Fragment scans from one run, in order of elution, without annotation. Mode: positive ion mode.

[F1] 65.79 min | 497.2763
(148.0635, 3.8) | (150.0553, 4.1) | (161.0711, 21.0) | (162.0789, 15.2) | (175.0868, 10.3) | (176.0583, 8.2) | (177.0660, 98.6) | (178.0739, 5.3) | (191.0815, 7.5) | (205.0609, 3.1) | (248.2003, 4.3) | (366.1804, 6.2) | (376.2384, 21.4) | (380.2703, 13.0) | (384.1915, 4.9) | (392.2267, 5.5) | (392.2788, 4.0) | (393.2410, 3.6) | (407.2581, 5.7) | (408.2653, 100.0) | (423.2518, 4.4) | (424.2601, 7.0)

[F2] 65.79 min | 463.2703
(135.0555, 10.0) | (147.0554, 5.3) | (161.0710, 19.6) | (162.0788, 82.6) | (175.0865, 16.4) | (217.1335, 22.4) | (267.0993, 8.3) | (268.1078, 15.7) | (308.1396, 12.3) | (322.1547, 4.6) | (323.1630, 15.4) | (336.1723, 5.6) | (350.1862, 72.1) | (351.1956, 7.6) | (364.2012, 20.9) | (376.2380, 14.3) | (391.2599, 4.1) | (392.2328, 44.4) | (406.2507, 7.7) | (407.2570, 100.0) | (408.2640, 16.6) | (463.2733, 4.4)

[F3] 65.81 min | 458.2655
(162.0788, 14.1) | (175.0867, 3.8) | (177.0664, 5.2) | (178.0738, 13.8) | (179.0816, 8.8) | (191.0816, 10.2) | (232.1695, 4.6) | (233.1293, 3.9) | (308.1368, 3.2) | (350.1861, 12.7) | (352.1658, 3.8) | (364.2021, 3.1) | (366.1809, 13.4) | (380.1934, 3.6) | (384.1927, 6.0) | (392.2706, 100.0) | (407.2583, 10.5) | (408.2206, 6.7) | (408.2678, 3.7) | (423.2519, 15.7) | (424.2580, 4.9) | (425.2668, 8.9)

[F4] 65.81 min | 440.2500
(162.0788, 4.0) | (177.0660, 11.6) | (189.0656, 3.0) | (191.0811, 2.2) | (205.0611, 3.3) | (207.0760, 3.4) | (350.1863, 3.4) | (366.1810, 5.0) | (376.2393, 2.1) | (392.2334, 7.9) | (406.2491, 13.7) | (407.2567, 100.0) | (422.2439, 9.2) | (423.2552, 4.3) | (440.2546, 5.3)

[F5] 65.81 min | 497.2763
(148.0634, 3.0) | (150.0549, 3.9) | (161.0712, 19.0) | (162.0789, 12.8) | (175.0871, 10.0) | (176.0581, 7.5) | (177.0660, 98.9) | (178.0741, 4.4) | (179.0817, 5.2) | (191.0816, 7.0) | (248.2005, 5.1) | (366.1799, 4.7) | (376.2383, 19.2) | (380.2700, 12.4) | (384.1939, 6.1) | (392.2325, 4.5) | (392.2774, 4.9) | (393.2407, 4.2) | (407.2583, 5.4) | (408.2652, 100.0) | (423.2521, 3.9) | (424.2603, 5.0)

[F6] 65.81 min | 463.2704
(135.0556, 10.8) | (147.0555, 4.3) | (161.0711, 22.1) | (162.0788, 89.0) | (175.0867, 20.2) | (217.1336, 20.0) | (267.1006, 6.9) | (268.1080, 13.2) | (308.1393, 12.2) | (322.1562, 5.3) | (323.1634, 16.6) | (336.1712, 6.7) | (350.1862, 76.9) | (351.1943, 5.6) | (364.2018, 19.1) | (376.2373, 14.2) | (391.2652, 6.6) | (392.2332, 46.7) | (393.2407, 4.2) | (406.2504, 6.4) | (407.2570, 100.0) | (408.2652, 15.3)

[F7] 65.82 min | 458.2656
(162.0788, 12.4) | (175.0862, 3.4) | (177.0661, 5.5) | (178.0739, 14.1) | (179.0814, 6.9) | (191.0814, 8.5) | (232.1698, 4.1) | (233.1284, 4.0) | (339.1584, 3.4) | (350.1853, 11.7) | (352.1677, 3.3) | (364.1995, 3.5) | (366.1803, 13.6) | (380.1953, 3.8) | (384.1920, 6.2) | (392.2706, 100.0) | (407.2574, 13.6) | (408.2191, 4.6) | (408.2670, 3.5) | (423.2529, 15.6) | (424.2608, 4.6) | (425.2677, 10.2)

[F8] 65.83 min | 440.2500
(162.0789, 4.2) | (175.0871, 2.4) | (177.0660, 12.3) | (189.0658, 2.3) | (191.0815, 2.6) | (205.0614, 3.7) | (207.0770, 3.7) | (350.1851, 3.3) | (366.1813, 5.8) | (376.2389, 2.5) | (392.2335, 6.6) | (406.2493, 12.9) | (407.2569, 100.0) | (422.2445, 8.3) | (423.2540, 4.4) | (440.2543, 5.0)

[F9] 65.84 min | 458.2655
(162.0788, 12.0) | (175.0865, 3.1) | (177.0660, 6.5) | (178.0738, 12.4) | (179.0814, 6.1) | (191.0816, 8.5) | (232.1692, 4.9) | (233.1292, 4.4) | (308.1416, 2.8) | (350.1861, 11.9) | (352.1660, 3.8) | (364.1983, 3.0) | (366.1811, 13.5) | (380.1953, 5.3) | (384.1918, 6.1) | (392.2708, 100.0) | (407.2572, 13.0) | (408.2187, 4.7) | (408.2765, 4.1) | (423.2523, 14.5) | (424.2611, 5.6) | (425.2676, 8.7)

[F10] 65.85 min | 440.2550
(162.0789, 3.4) | (175.0869, 2.5) | (177.0660, 12.4) | (189.0655, 2.4) | (191.0821, 2.8) | (205.0610, 2.8) | (207.0765, 4.1) | (350.1862, 2.8) | (366.1810, 5.5) | (376.2375, 2.7) | (392.2337, 7.9) | (406.2494, 13.5) | (407.2570, 100.0) | (408.2245, 2.5) | (422.2443, 8.8) | (423.2556, 4.8) | (440.2556, 5.4)

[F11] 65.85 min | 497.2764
(148.0634, 3.3) | (150.0553, 3.5) | (161.0711, 20.5) | (162.0790, 15.0) | (175.0868, 9.5) | (176.0583, 7.4) | (177.0660, 98.5) | (178.0741, 6.0) | (179.0818, 3.8) | (191.0819, 7.6) | (248.2006, 4.0) | (351.1953, 3.2) | (366.1807, 5.2) | (376.2384, 20.8) | (380.2698, 13.5) | (384.1914, 6.9) | (392.2265, 4.3) | (392.2782, 4.0) | (407.2592, 5.7) | (408.2653, 100.0) | (423.2517, 5.2) | (424.2594, 5.3)

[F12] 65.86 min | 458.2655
(162.0789, 13.0) | (175.0872, 5.0) | (177.0657, 6.2) | (178.0737, 13.5) | (179.0816, 6.8) | (191.0817, 9.4) | (232.1694, 4.8) | (233.1283, 4.6) | (268.1096, 3.0) | (339.1585, 3.7) | (350.1859, 12.0) | (352.1635, 3.2) | (366.1813, 14.0) | (380.1959, 5.9) | (384.1928, 6.0) | (392.2708, 100.0) | (407.2575, 13.1) | (408.2189, 5.1) | (408.2672, 3.9) | (423.2527, 16.5) | (424.2597, 5.1) | (425.2675, 8.5)

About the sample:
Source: Streptomyces coelicolor
Mass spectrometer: Diones UltiMate 3000
Preparation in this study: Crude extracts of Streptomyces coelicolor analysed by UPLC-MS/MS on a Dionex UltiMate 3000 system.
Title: Streptomyces data August 2019
